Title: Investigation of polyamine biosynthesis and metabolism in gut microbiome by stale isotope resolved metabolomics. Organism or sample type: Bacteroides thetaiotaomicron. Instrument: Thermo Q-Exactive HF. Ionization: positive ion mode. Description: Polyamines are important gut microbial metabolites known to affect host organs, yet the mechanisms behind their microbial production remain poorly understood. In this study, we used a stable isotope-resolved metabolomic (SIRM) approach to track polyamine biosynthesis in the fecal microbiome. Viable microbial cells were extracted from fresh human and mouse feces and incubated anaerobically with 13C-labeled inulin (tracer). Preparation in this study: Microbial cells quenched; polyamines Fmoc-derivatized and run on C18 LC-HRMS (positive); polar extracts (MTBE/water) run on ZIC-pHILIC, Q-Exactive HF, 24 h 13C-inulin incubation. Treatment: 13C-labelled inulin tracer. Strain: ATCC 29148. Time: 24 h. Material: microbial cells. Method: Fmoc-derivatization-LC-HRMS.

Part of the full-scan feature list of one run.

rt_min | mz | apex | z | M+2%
12.48 | 530.3488 | 9.9e5 | - | -
12.48 | 159.0765 | 9.3e5 | - | -
12.49 | 270.2792 | 3.9e6 | - | -
12.49 | 535.2504 | 3.4e6 | 1 | -
12.49 | 337.1547 | 3.1e6 | - | -
12.49 | 492.3473 | 2.9e6 | - | -
12.49 | 376.3188 | 2.4e6 | 1 | -
12.49 | 472.1804 | 1.5e6 | 1 | -
12.49 | 245.2265 | 1.5e6 | 1 | -
12.49 | 264.2403 | 1.3e6 | - | -
12.49 | 193.1588 | 9.9e5 | - | -
12.49 | 392.3135 | 9.6e5 | 1 | -
12.49 | 118.0654 | 9.5e5 | - | -
12.49 | 262.1779 | 7.9e5 | - | -
12.51 | 85.0766 | 5.2e6 | 1 | -
12.52 | 83.0610 | 5.6e6 | - | -
12.52 | 110.0717 | 4.3e6 | - | -
12.52 | 118.0865 | 2.8e6 | - | -
12.52 | 111.0920 | 2.4e6 | - | -
12.52 | 112.0873 | 2.0e6 | - | -
12.52 | 115.0869 | 2.0e6 | - | -
12.52 | 128.1184 | 1.5e6 | - | -
12.52 | 153.1136 | 1.2e6 | - | -
12.52 | 165.1136 | 7.7e5 | - | -
12.52 | 155.1292 | 7.6e5 | - | -
12.52 | 114.1029 | 7.6e5 | - | -
12.54 | 81.0453 | 1.1e6 | - | -
12.55 | 129.1024 | 6.7e6 | - | -
12.55 | 263.2371 | 6.2e6 | - | -
12.55 | 555.2255 | 4.1e6 | - | -
12.55 | 118.0865 | 2.8e6 | - | -
12.55 | 421.3465 | 2.8e6 | - | -
12.55 | 105.0703 | 2.0e6 | - | -
12.55 | 421.2512 | 1.7e6 | 1 | -
12.55 | 680.4803 | 1.7e6 | - | -
12.55 | 123.0793 | 1.6e6 | - | -
12.55 | 434.1390 | 1.6e6 | 1 | -
12.55 | 214.1803 | 9.0e5 | - | -
12.55 | 396.2534 | 7.7e5 | - | -
12.55 | 338.1583 | 7.6e5 | - | -
